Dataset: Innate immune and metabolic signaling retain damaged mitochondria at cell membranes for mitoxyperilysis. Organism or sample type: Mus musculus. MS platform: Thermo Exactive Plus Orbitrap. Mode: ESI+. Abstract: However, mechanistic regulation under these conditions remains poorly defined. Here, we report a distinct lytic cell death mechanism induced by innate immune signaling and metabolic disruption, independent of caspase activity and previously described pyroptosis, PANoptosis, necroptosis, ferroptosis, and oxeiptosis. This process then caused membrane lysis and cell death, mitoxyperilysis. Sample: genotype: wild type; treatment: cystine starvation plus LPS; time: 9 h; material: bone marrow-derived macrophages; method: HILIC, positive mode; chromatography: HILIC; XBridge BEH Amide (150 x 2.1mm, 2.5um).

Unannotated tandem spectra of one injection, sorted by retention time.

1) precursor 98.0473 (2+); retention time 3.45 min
mz <- c(54.0341, 55.0294, 56.0133, 56.0371, 56.0497, 57.0211, 57.0450, 58.0528, 71.0603, 81.0446, 98.0474)
i <- c(28, 1, 1, 21, 4, 13, 44, 1, 9, 100, 49)

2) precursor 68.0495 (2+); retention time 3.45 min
mz <- c(68.0262, 68.0325, 68.0495)
i <- c(15, 57, 100)

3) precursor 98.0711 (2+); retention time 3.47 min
mz <- c(54.0341, 56.0372, 56.0498, 57.0212, 57.0450, 58.0528, 71.0604, 81.0447, 98.0712)
i <- c(16, 12, 2, 7, 23, 1, 5, 55, 100)

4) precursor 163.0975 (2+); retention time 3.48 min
mz <- c(54.0341, 55.0545, 57.0701, 81.0447, 82.0525, 89.0596, 95.0603, 101.0961, 107.0703, 110.0713, 121.0758, 122.0474, 122.0712, 123.0790, 136.0869, 140.0817, 146.0713, 163.0977)
i <- c(65, 4, 15, 67, 10, 12, 6, 2, 3, 4, 3, 12, 58, 12, 17, 5, 4, 100)

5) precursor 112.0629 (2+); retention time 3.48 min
mz <- c(53.9977, 54.0341, 55.0181, 56.0497, 59.0606, 68.0495, 69.0448, 70.0287, 70.0526, 70.0651, 71.0365, 71.0603, 83.0603, 84.0680, 85.0759, 95.0239, 95.0603, 112.0630)
i <- c(2, 6, 5, 3, 8, 9, 2, 3, 99, 19, 100, 30, 3, 2, 12, 3, 16, 30)

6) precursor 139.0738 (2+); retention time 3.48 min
mz <- c(56.0497, 57.0212, 57.0450, 58.0290, 59.0605, 68.9971, 69.0698, 72.0807, 81.0447, 93.0698, 97.0760, 98.0474, 98.0712, 99.0426, 111.0075, 112.0504, 122.0711, 139.0742)
i <- c(7, 22, 6, 9, 7, 8, 4, 4, 9, 4, 9, 100, 14, 7, 4, 6, 15, 19)

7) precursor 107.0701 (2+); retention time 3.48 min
mz <- c(53.0025, 56.0498, 66.0339, 79.0541, 80.0493, 89.0596, 91.0542)
i <- c(2, 3, 100, 2, 2, 3, 1)

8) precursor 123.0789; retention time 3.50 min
mz <- c(82.0525, 123.0789)
i <- c(100, 5)

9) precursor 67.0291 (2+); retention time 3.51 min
mz <- c(67.0292)
i <- c(100)

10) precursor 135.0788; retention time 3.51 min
mz <- c(68.0369, 93.0447, 94.0525, 95.0603, 107.0855, 108.0680, 135.0790)
i <- c(11, 59, 100, 2, 2, 1, 67)

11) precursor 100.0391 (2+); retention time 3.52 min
mz <- c(55.0419, 56.0497, 57.0450, 58.0290, 58.0402, 58.0528, 58.0653, 59.0242, 59.0606, 72.0443, 72.0682, 73.0477, 83.0239, 83.0603, 83.0684, 83.0854, 85.0395, 100.0393)
i <- c(5, 19, 25, 13, 17, 97, 13, 5, 42, 2, 100, 3, 23, 30, 14, 2, 9, 33)

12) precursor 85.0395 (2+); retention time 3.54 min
mz <- c(68.0495, 85.0396)
i <- c(3, 100)

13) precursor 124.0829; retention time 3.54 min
mz <- c(82.0525, 83.0494, 83.0558, 83.0603, 124.0869)
i <- c(2, 1, 4, 5, 100)

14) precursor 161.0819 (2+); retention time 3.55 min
mz <- c(54.0341, 66.0339, 67.0291, 68.0495, 69.0447, 79.0290, 92.0494, 93.0447, 94.0525, 95.0603, 96.0443, 107.0603, 111.0552, 119.0603, 120.0556, 121.0634, 134.0712, 161.0821)
i <- c(6, 4, 5, 34, 4, 30, 6, 51, 4, 12, 15, 6, 4, 14, 86, 29, 17, 100)

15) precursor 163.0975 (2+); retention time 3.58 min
mz <- c(54.0341, 55.0545, 57.0701, 67.0416, 81.0446, 82.0524, 89.0596, 95.0602, 101.0960, 107.0702, 107.0855, 122.0474, 122.0712, 123.0790, 136.0868, 140.0818, 146.0712, 163.0977)
i <- c(100, 6, 16, 4, 90, 11, 18, 5, 4, 3, 2, 19, 82, 9, 17, 7, 3, 99)

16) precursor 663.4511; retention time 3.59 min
mz <- c(57.0701, 307.1082, 327.0766, 363.1706, 383.1394, 439.2020, 495.2648, 551.3279, 648.4236)
i <- c(11, 1, 6, 1, 30, 81, 100, 6, 1)

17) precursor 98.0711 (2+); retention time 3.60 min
mz <- c(54.0341, 56.0133, 56.0372, 56.0497, 57.0212, 57.0450, 58.0528, 70.0526, 71.0604, 81.0446, 98.0712)
i <- c(16, 1, 12, 2, 8, 23, 1, 1, 5, 55, 100)

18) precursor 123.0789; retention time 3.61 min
mz <- c(82.0525, 123.0789)
i <- c(100, 5)

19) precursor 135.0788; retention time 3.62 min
mz <- c(68.0369, 93.0447, 94.0525, 95.0603, 107.0856, 108.0680, 135.0790)
i <- c(10, 62, 100, 2, 2, 2, 75)

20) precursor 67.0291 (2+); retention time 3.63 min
mz <- c(67.0291)
i <- c(100)

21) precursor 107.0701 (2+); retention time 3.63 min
mz <- c(53.0025, 56.0497, 66.0339, 79.0542, 80.0494, 89.0596)
i <- c(2, 3, 100, 2, 1, 2)

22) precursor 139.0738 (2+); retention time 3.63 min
mz <- c(55.0545, 56.0497, 57.0211, 57.0450, 58.0290, 59.0605, 68.9971, 81.0446, 95.0603, 96.0555, 97.0759, 98.0473, 98.0711, 111.0076, 112.0505, 112.0866, 122.0711, 139.0741)
i <- c(2, 4, 18, 6, 8, 4, 5, 9, 3, 2, 6, 100, 13, 4, 2, 3, 16, 17)

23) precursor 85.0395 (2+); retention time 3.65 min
mz <- c(56.0497, 57.0449, 58.0653, 68.0495, 85.0396)
i <- c(1, 1, 1, 5, 100)

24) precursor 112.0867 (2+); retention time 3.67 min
mz <- c(53.0263, 54.0341, 55.0181, 56.0497, 59.0606, 60.0446, 68.0496, 69.0448, 70.0287, 70.0526, 71.0366, 71.0604, 83.0603, 84.0681, 85.0759, 95.0603, 112.0868)
i <- c(1, 2, 4, 1, 3, 1, 4, 1, 2, 76, 73, 12, 2, 1, 4, 7, 100)

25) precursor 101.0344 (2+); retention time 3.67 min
mz <- c(55.0545, 56.0497, 57.0701, 58.0289, 58.0653, 59.0606, 60.0446, 84.0681, 101.0345)
i <- c(4, 4, 7, 4, 1, 100, 13, 2, 11)

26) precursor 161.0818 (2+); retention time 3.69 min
mz <- c(54.0341, 66.0339, 67.0291, 68.0495, 69.0447, 79.0290, 92.0494, 93.0446, 94.0524, 95.0603, 96.0443, 108.0554, 111.0552, 119.0603, 120.0555, 121.0633, 134.0711, 161.0820)
i <- c(7, 4, 4, 34, 4, 32, 7, 53, 4, 12, 13, 6, 6, 13, 94, 30, 19, 100)

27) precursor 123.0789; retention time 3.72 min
mz <- c(82.0525, 123.0789)
i <- c(100, 5)

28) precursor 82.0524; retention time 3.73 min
mz <- c(50.9103, 54.0340, 55.0374, 67.0291, 82.0525)
i <- c(7, 18, 46, 15, 100)

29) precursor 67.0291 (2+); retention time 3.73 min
mz <- c(67.0291)
i <- c(100)

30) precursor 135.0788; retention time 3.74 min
mz <- c(53.0263, 67.0417, 68.0369, 82.0524, 93.0447, 94.0525, 95.0603, 107.0854, 108.0681, 135.0790)
i <- c(1, 1, 10, 2, 57, 100, 1, 2, 2, 73)

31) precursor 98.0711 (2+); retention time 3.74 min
mz <- c(54.0341, 55.0293, 56.0134, 56.0372, 56.0497, 57.0211, 57.0450, 58.0528, 70.0525, 71.0603, 81.0446, 98.0712)
i <- c(15, 1, 1, 12, 2, 9, 23, 1, 1, 4, 53, 100)

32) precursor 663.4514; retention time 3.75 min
mz <- c(57.0701, 307.1083, 327.0767, 383.1396, 439.2022, 495.2650, 551.3281, 648.4238)
i <- c(11, 1, 7, 29, 81, 100, 7, 1)

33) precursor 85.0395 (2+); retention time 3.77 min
mz <- c(68.0495, 85.0396)
i <- c(2, 100)

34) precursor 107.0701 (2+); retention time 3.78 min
mz <- c(53.0025, 56.0497, 66.0339, 79.0541, 80.0494, 89.0596)
i <- c(1, 3, 100, 2, 2, 3)

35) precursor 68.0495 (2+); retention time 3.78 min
mz <- c(68.0262, 68.0325, 68.0495)
i <- c(11, 53, 100)

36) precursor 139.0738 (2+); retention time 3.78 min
mz <- c(55.0545, 56.0497, 57.0212, 57.0450, 58.0290, 59.0606, 68.9971, 81.0446, 95.0603, 97.0760, 98.0474, 98.0712, 99.0426, 111.0076, 112.0504, 112.0869, 122.0712, 139.0741)
i <- c(3, 6, 17, 6, 10, 5, 6, 9, 5, 9, 100, 14, 3, 4, 4, 4, 17, 14)

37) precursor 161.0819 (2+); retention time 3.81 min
mz <- c(54.0341, 67.0291, 68.0495, 69.0447, 79.0290, 92.0494, 93.0446, 94.0524, 95.0602, 96.0443, 107.0603, 108.0555, 111.0552, 119.0603, 120.0555, 121.0633, 134.0712, 161.0820)
i <- c(8, 6, 35, 5, 28, 6, 52, 5, 14, 16, 4, 5, 7, 14, 90, 31, 17, 100)

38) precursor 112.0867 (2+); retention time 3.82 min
mz <- c(53.0263, 54.0341, 55.0181, 56.0497, 59.0606, 60.0446, 68.0495, 69.0447, 70.0288, 70.0526, 71.0365, 71.0603, 83.0602, 84.0681, 85.0759, 95.0238, 95.0603, 112.0868)
i <- c(1, 2, 4, 1, 2, 1, 4, 1, 3, 81, 78, 13, 1, 1, 4, 1, 7, 100)

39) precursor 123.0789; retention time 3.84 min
mz <- c(82.0525, 123.0790)
i <- c(100, 4)

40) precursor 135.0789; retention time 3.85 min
mz <- c(53.0263, 68.0370, 82.0525, 93.0447, 94.0525, 95.0603, 107.0491, 107.0854, 108.0681, 135.0790)
i <- c(1, 11, 1, 60, 100, 2, 1, 3, 1, 73)

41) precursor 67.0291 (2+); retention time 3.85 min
mz <- c(67.0291)
i <- c(100)

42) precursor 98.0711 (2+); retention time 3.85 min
mz <- c(54.0341, 56.0133, 56.0372, 56.0498, 57.0212, 57.0450, 70.0526, 71.0604, 81.0447, 98.0712)
i <- c(15, 1, 12, 3, 9, 22, 1, 5, 55, 100)

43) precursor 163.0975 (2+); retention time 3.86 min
mz <- c(54.0341, 55.0545, 57.0701, 81.0447, 82.0525, 89.0596, 95.0603, 107.0490, 107.0702, 107.0854, 110.0710, 122.0474, 122.0712, 123.0790, 135.0805, 136.0870, 140.0817, 163.0977)
i <- c(79, 6, 15, 71, 8, 12, 7, 10, 3, 3, 3, 10, 64, 11, 6, 16, 5, 100)

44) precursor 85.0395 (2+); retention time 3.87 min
mz <- c(68.0495, 85.0396)
i <- c(2, 100)

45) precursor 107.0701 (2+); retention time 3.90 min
mz <- c(53.0025, 56.0497, 66.0339, 79.0541, 80.0494, 89.0596)
i <- c(1, 3, 100, 2, 2, 3)

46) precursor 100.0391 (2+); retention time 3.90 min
mz <- c(55.0419, 56.0497, 57.0450, 58.0290, 58.0402, 58.0528, 58.0654, 59.0241, 59.0606, 72.0444, 72.0682, 73.0476, 83.0239, 83.0603, 83.0684, 83.0853, 85.0395, 100.0392)
i <- c(6, 20, 31, 15, 21, 93, 18, 7, 50, 5, 100, 5, 36, 36, 10, 6, 11, 51)

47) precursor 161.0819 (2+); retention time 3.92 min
mz <- c(54.0341, 66.0339, 67.0291, 68.0495, 69.0447, 79.0290, 92.0494, 93.0447, 95.0603, 96.0443, 107.0603, 108.0555, 111.0552, 119.0603, 120.0555, 121.0633, 134.0712, 161.0820)
i <- c(8, 4, 6, 36, 4, 33, 5, 54, 13, 17, 5, 5, 5, 14, 95, 29, 17, 100)

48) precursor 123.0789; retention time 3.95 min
mz <- c(82.0525, 123.0791)
i <- c(100, 4)

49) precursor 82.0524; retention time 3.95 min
mz <- c(54.0341, 55.0375, 67.0292, 70.0291, 82.0526)
i <- c(35, 46, 12, 7, 100)

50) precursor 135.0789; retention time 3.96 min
mz <- c(67.0417, 68.0369, 82.0525, 84.0318, 93.0447, 94.0525, 95.0602, 107.0855, 108.0680, 135.0790)
i <- c(1, 9, 1, 1, 59, 100, 2, 2, 1, 69)

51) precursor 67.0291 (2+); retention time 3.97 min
mz <- c(67.0291)
i <- c(100)

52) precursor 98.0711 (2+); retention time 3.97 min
mz <- c(54.0341, 56.0372, 56.0497, 57.0212, 57.0450, 58.0528, 70.0525, 71.0604, 81.0447, 98.0712)
i <- c(15, 13, 2, 9, 23, 1, 1, 4, 58, 100)

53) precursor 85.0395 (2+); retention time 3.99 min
mz <- c(57.0450, 58.0653, 67.0543, 68.0495, 85.0396)
i <- c(1, 1, 1, 4, 100)

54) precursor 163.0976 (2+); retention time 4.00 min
mz <- c(54.0341, 55.0545, 57.0701, 81.0447, 82.0525, 89.0596, 95.0603, 107.0491, 107.0854, 121.1011, 122.0473, 122.0712, 123.0790, 135.0804, 136.0869, 140.0816, 146.0711, 163.0977)
i <- c(96, 7, 22, 90, 12, 16, 6, 7, 4, 3, 13, 74, 11, 8, 18, 8, 3, 100)

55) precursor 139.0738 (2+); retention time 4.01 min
mz <- c(56.0498, 57.0212, 57.0450, 58.0290, 59.0606, 68.9971, 69.0699, 81.0447, 93.0699, 97.0649, 97.0760, 98.0474, 98.0712, 111.0077, 112.0867, 121.1012, 122.0712, 139.0743)
i <- c(5, 20, 5, 10, 3, 7, 4, 8, 3, 4, 7, 100, 12, 4, 4, 5, 14, 17)

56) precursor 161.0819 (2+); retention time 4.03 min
mz <- c(54.0341, 67.0291, 68.0495, 69.0448, 79.0290, 92.0494, 93.0447, 94.0525, 95.0603, 96.0443, 107.0604, 108.0556, 111.0552, 119.0603, 120.0556, 121.0634, 134.0712, 161.0821)
i <- c(7, 5, 35, 5, 32, 6, 54, 4, 12, 15, 5, 4, 6, 13, 93, 30, 17, 100)

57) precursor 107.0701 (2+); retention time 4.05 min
mz <- c(53.0025, 56.0497, 66.0339, 79.0541, 80.0494, 89.0596, 91.0542)
i <- c(1, 3, 100, 2, 1, 2, 2)

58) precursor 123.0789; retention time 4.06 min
mz <- c(82.0525, 123.0791)
i <- c(100, 5)

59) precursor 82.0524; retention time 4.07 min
mz <- c(54.0341, 55.0375, 64.9401, 67.0292, 82.0525)
i <- c(14, 33, 5, 14, 100)

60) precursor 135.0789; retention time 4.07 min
mz <- c(68.0370, 82.0524, 93.0447, 94.0525, 95.0603, 107.0492, 107.0855, 108.0681, 135.0790)
i <- c(11, 1, 58, 100, 2, 1, 2, 1, 70)

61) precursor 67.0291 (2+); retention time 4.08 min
mz <- c(67.0292)
i <- c(100)

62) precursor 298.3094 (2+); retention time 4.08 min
mz <- c(55.0545, 57.0701, 69.0699, 70.0733, 71.0855, 81.0698, 83.0854, 84.0888, 85.1011, 95.0854, 97.1011, 98.1045, 102.0913, 121.1012, 122.1044, 135.1167, 136.1201, 298.3097)
i <- c(2, 11, 6, 2, 7, 4, 6, 2, 4, 4, 4, 3, 3, 3, 2, 3, 3, 100)

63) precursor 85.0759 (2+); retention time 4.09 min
mz <- c(57.0450, 58.0653, 67.0543, 68.0495, 85.0760)
i <- c(9, 11, 7, 48, 100)

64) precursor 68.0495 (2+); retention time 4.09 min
mz <- c(53.0025, 68.0495)
i <- c(1, 100)

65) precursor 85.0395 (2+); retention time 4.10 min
mz <- c(56.0497, 68.0495, 85.0395)
i <- c(1, 2, 100)

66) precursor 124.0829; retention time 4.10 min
mz <- c(82.0525, 83.0559, 83.0603, 124.0868)
i <- c(3, 4, 5, 100)

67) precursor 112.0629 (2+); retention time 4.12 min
mz <- c(53.0263, 53.9978, 54.0341, 55.0181, 56.0497, 59.0606, 68.0495, 69.0448, 70.0288, 70.0526, 71.0366, 71.0604, 83.0603, 84.0682, 85.0760, 95.0603, 112.0630)
i <- c(2, 1, 3, 6, 1, 3, 5, 1, 3, 100, 99, 18, 2, 2, 7, 9, 28)

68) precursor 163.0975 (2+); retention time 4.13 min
mz <- c(54.0341, 55.0545, 57.0701, 81.0447, 82.0525, 89.0596, 95.0603, 105.0334, 107.0491, 110.0711, 121.1011, 122.0474, 122.0712, 123.0791, 135.0803, 136.0869, 140.0817, 163.0977)
i <- c(100, 6, 18, 88, 9, 15, 5, 10, 89, 4, 4, 17, 78, 11, 51, 16, 7, 92)

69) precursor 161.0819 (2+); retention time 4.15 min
mz <- c(54.0341, 67.0291, 68.0495, 69.0447, 79.0290, 92.0493, 93.0446, 94.0524, 95.0602, 96.0443, 107.0602, 108.0555, 111.0552, 119.0603, 120.0555, 121.0633, 134.0711, 161.0820)
i <- c(9, 6, 36, 5, 29, 7, 57, 5, 14, 15, 5, 5, 5, 14, 91, 29, 17, 100)

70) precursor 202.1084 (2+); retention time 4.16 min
mz <- c(68.0495, 79.0289, 93.0447, 95.0602, 96.0443, 119.0603, 120.0555, 121.0634, 134.0711, 149.0821, 161.0820, 162.0899, 179.0925, 202.1085)
i <- c(2, 2, 3, 2, 1, 3, 10, 3, 2, 1, 100, 1, 7, 9)

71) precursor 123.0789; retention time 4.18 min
mz <- c(82.0525, 123.0790)
i <- c(100, 5)

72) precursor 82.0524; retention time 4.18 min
mz <- c(54.0341, 55.0375, 67.0291, 82.0525)
i <- c(40, 94, 9, 100)

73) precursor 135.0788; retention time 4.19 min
mz <- c(67.0417, 68.0369, 82.0524, 93.0447, 94.0525, 95.0603, 107.0854, 108.0681, 135.0790)
i <- c(1, 11, 2, 60, 100, 2, 2, 2, 70)

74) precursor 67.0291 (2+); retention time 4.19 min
mz <- c(67.0291)
i <- c(100)
